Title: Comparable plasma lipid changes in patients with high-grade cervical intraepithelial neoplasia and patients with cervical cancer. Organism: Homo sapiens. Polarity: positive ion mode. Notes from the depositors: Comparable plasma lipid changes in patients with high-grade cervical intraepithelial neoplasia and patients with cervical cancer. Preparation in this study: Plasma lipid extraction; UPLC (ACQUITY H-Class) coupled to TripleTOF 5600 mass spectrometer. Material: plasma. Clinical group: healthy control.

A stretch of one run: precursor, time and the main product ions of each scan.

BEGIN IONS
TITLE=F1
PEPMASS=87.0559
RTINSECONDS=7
59.050 5
59.054 11
59.061 5
69.047 5
87.057 100
87.059 67
END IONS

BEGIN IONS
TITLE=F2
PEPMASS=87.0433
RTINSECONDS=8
59.053 64
70.066 64
70.072 32
87.041 100
END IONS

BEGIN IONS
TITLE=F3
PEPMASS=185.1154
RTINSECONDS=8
74.028 7
84.003 13
84.088 13
125.023 13
185.115 80
185.119 100
END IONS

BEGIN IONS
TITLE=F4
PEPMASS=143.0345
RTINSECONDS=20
82.998 33
83.004 51
84.079 84
101.006 33
101.013 67
101.108 100
102.088 33
102.095 33
143.032 33
143.036 33
END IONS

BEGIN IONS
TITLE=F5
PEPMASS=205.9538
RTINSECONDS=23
146.914 41
146.918 55
146.923 34
149.020 44
149.030 20
150.025 100
150.030 41
205.951 27
205.955 31
END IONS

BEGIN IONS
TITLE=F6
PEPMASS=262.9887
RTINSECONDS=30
104.989 58
104.992 100
END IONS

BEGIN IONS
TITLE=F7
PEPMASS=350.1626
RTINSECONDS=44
247.095 7
350.159 100
350.164 50
END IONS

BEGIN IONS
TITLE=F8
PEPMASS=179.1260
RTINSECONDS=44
58.064 4
59.068 8
72.045 8
92.065 8
117.092 8
120.052 8
120.979 8
179.122 100
179.126 60
END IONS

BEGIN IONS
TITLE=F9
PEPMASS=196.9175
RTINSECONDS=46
152.927 28
155.077 11
196.916 100
196.920 72
END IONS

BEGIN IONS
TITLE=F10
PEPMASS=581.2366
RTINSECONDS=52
225.108 3
253.098 6
283.093 6
283.103 33
283.112 23
283.120 19
295.102 19
295.107 16
581.239 100
END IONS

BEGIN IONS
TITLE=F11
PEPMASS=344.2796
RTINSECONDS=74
177.118 15
327.005 15
327.066 15
327.076 40
327.086 25
327.194 30
327.199 30
327.206 30
344.276 60
344.281 100
END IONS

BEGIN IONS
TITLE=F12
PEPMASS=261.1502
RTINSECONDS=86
59.063 100
59.071 100
155.007 100
158.985 100
161.131 100
162.957 100
163.087 100
172.983 100
188.151 100
194.964 100
199.057 100
199.165 100
200.969 100
END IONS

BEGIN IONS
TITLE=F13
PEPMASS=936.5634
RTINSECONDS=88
133.096 5
933.659 5
936.554 85
936.567 100
END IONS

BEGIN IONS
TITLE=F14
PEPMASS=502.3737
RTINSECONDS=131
361.275 10
485.325 16
485.344 21
485.357 16
502.368 69
502.374 100
502.380 37
END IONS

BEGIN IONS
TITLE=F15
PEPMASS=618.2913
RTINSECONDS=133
80.959 5
147.070 5
508.260 5
508.314 5
509.503 5
526.257 5
618.282 52
618.289 85
618.296 100
END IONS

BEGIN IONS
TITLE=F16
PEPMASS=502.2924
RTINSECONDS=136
105.074 4
203.199 9
361.261 22
361.269 78
361.275 48
361.283 26
485.325 9
502.292 100
END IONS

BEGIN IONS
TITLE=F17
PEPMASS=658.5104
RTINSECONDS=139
520.329 10
641.468 10
658.502 84
658.520 100
END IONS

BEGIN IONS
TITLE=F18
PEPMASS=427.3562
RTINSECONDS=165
59.068 9
164.104 9
205.005 9
281.034 9
292.973 9
295.168 9
341.230 9
366.953 9
367.116 9
367.140 9
368.259 9
369.247 9
383.184 9
386.185 9
391.347 9
410.301 9
427.354 100
END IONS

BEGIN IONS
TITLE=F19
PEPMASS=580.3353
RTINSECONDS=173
184.075 17
522.336 60
522.342 100
522.349 92
522.359 100
522.368 57
522.375 50
580.340 21
END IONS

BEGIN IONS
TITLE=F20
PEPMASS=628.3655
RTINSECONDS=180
544.331 7
566.315 7
628.357 64
628.365 100
END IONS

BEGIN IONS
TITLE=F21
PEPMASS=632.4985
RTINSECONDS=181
104.104 3
104.106 6
632.494 100
END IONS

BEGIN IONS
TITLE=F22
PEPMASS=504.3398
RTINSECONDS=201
86.096 5
104.105 5
407.324 5
410.049 5
422.142 5
442.781 5
444.144 5
445.261 9
487.383 9
502.783 9
504.334 100
504.346 76
END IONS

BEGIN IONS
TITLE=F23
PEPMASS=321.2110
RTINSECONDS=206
88.112 5
238.122 5
239.058 5
240.961 5
244.167 5
245.033 5
248.139 5
252.179 5
262.906 5
263.144 5
321.208 100
321.215 61
END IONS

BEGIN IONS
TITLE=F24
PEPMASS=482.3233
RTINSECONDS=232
341.300 83
341.310 63
465.369 21
482.324 100
END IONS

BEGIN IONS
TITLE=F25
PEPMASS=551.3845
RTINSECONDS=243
59.060 5
461.173 5
467.878 5
474.306 5
477.042 5
488.994 5
489.841 5
489.894 5
533.406 10
551.382 90
551.392 100
END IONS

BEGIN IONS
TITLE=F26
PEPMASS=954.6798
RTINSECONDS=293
429.227 5
951.669 5
954.670 100
END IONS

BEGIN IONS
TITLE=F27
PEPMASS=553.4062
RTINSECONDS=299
104.112 4
133.090 4
184.065 4
314.914 4
372.092 4
386.188 4
413.280 4
424.945 4
429.876 4
443.323 4
450.251 4
494.191 4
495.206 4
495.432 4
509.880 4
513.392 4
517.478 4
553.404 100
553.410 41
END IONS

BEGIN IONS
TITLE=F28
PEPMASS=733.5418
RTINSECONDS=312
270.149 5
412.841 5
519.892 5
533.546 5
583.381 5
609.755 5
610.795 5
629.903 5
644.927 5
659.298 5
671.749 5
733.537 100
733.545 74
END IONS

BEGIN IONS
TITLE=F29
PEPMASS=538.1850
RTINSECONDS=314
149.061 14
283.046 28
505.098 28
505.114 58
521.122 72
521.142 100
521.168 30
538.190 73
END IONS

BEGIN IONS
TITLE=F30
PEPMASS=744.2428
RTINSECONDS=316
59.063 11
59.067 11
742.275 11
744.243 100
END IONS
